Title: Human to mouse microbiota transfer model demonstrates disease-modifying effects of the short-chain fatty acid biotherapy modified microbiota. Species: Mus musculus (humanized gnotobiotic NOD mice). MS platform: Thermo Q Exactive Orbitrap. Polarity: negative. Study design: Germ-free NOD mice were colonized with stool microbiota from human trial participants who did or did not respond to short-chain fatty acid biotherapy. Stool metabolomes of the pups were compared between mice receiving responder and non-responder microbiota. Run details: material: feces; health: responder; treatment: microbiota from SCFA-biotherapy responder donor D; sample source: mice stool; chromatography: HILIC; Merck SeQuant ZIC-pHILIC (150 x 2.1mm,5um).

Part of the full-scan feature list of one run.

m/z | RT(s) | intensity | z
218.0128 | 524 | 2.3e6 | -
371.2662 | 524 | 2.2e6 | -
298.0918 | 524 | 6.9e5 | -
162.0773 | 524 | 4.6e5 | -
171.0776 | 524 | 4.2e5 | -
722.2897 | 524 | 2.9e5 | -
253.2173 | 524 | 2.7e5 | -
117.0193 | 525 | 3.6e5 | -
179.0826 | 525 | 3.0e5 | -
450.2044 | 525 | 2.8e5 | -
520.2429 | 525 | 2.8e5 | -
677.4961 | 525 | 2.6e5 | -
202.1085 | 526 | 1.8e6 | -
398.1679 | 527 | 7.4e5 | -
445.2315 | 527 | 7.2e5 | -
315.0662 | 527 | 5.9e5 | -
383.1275 | 527 | 5.4e5 | -
153.0392 | 527 | 5.1e5 | -
372.2690 | 527 | 5.0e5 | -
328.0706 | 527 | 4.4e5 | -
222.1118 | 527 | 4.1e5 | -
180.0417 | 527 | 4.0e5 | -
197.0565 | 527 | 2.9e5 | -
206.0458 | 528 | 2.7e6 | -
227.0232 | 528 | 4.6e5 | -
225.1133 | 528 | 4.4e5 | -
222.5987 | 528 | 3.5e5 | -
296.0775 | 528 | 3.1e5 | -
131.0349 | 528 | 3.1e5 | -
87.0086 | 528 | 1.7e6 | -
547.2735 | 528 | 3.8e5 | -
338.1369 | 528 | 3.6e5 | -
214.1145 | 528 | 3.2e5 | -
446.2024 | 528 | 3.1e5 | -
470.1884 | 528 | 2.6e5 | -
276.1097 | 529 | 1.1e6 | -
386.2051 | 529 | 5.9e5 | -
185.5909 | 529 | 5.2e5 | -
223.1087 | 529 | 5.2e5 | -
242.6249 | 529 | 3.5e5 | -
397.1714 | 529 | 2.6e5 | -
251.1037 | 530 | 1.5e6 | 1
162.0561 | 530 | 1.0e6 | -
307.0853 | 530 | 9.8e5 | -
203.0931 | 530 | 4.2e5 | -
544.2732 | 530 | 3.7e5 | -
985.4661 | 530 | 3.6e5 | 2
850.9184 | 530 | 2.9e5 | -
311.0768 | 530 | 2.7e5 | -
149.0717 | 530 | 2.7e5 | -
177.0227 | 531 | 2.4e6 | -
372.1891 | 531 | 2.0e6 | -
175.0248 | 531 | 1.3e6 | -
201.0406 | 531 | 1.1e6 | -
215.1290 | 531 | 9.1e5 | -
429.0874 | 531 | 6.6e5 | -
207.0503 | 531 | 3.8e5 | -
161.0819 | 531 | 3.3e5 | -
431.1919 | 531 | 3.2e5 | -
181.0177 | 532 | 1.5e6 | -
109.0294 | 532 | 1.3e6 | -
212.0566 | 532 | 7.6e5 | -
443.0903 | 532 | 7.1e5 | -
390.1697 | 532 | 7.1e5 | -
108.0215 | 532 | 5.7e5 | -
530.2359 | 532 | 5.1e5 | -
116.0175 | 532 | 4.7e5 | -
336.1564 | 532 | 4.1e5 | -
273.1340 | 532 | 3.9e5 | -
368.1643 | 532 | 3.7e5 | -
459.2464 | 532 | 3.0e5 | -
157.0142 | 533 | 2.3e6 | -
168.0666 | 533 | 1.4e6 | -
213.1244 | 533 | 1.2e6 | -
205.0177 | 533 | 3.9e5 | -
385.1726 | 533 | 3.3e5 | -
177.0769 | 533 | 3.1e5 | -
857.1776 | 534 | 1.7e6 | -
202.0291 | 534 | 9.1e5 | -
447.0923 | 534 | 3.7e5 | -
381.1892 | 534 | 3.2e5 | -
113.0244 | 535 | 2.2e6 | -
219.0511 | 535 | 8.7e5 | -
331.1020 | 535 | 7.1e5 | -
912.4675 | 535 | 3.6e5 | -
336.1249 | 535 | 3.5e5 | -
850.4196 | 535 | 3.3e5 | -
182.9968 | 535 | 3.1e5 | -
317.1971 | 535 | 2.9e5 | -
99.0450 | 535 | 2.9e5 | -
887.1871 | 535 | 2.9e5 | -
281.0664 | 536 | 5.4e5 | -
222.0695 | 536 | 5.1e5 | -
355.1494 | 536 | 4.9e5 | -
193.0176 | 536 | 4.2e5 | -
399.1418 | 536 | 3.3e5 | -
243.0511 | 536 | 3.3e5 | -
183.0662 | 537 | 2.6e6 | 1
188.0564 | 537 | 2.6e6 | -
274.1410 | 537 | 2.2e6 | -
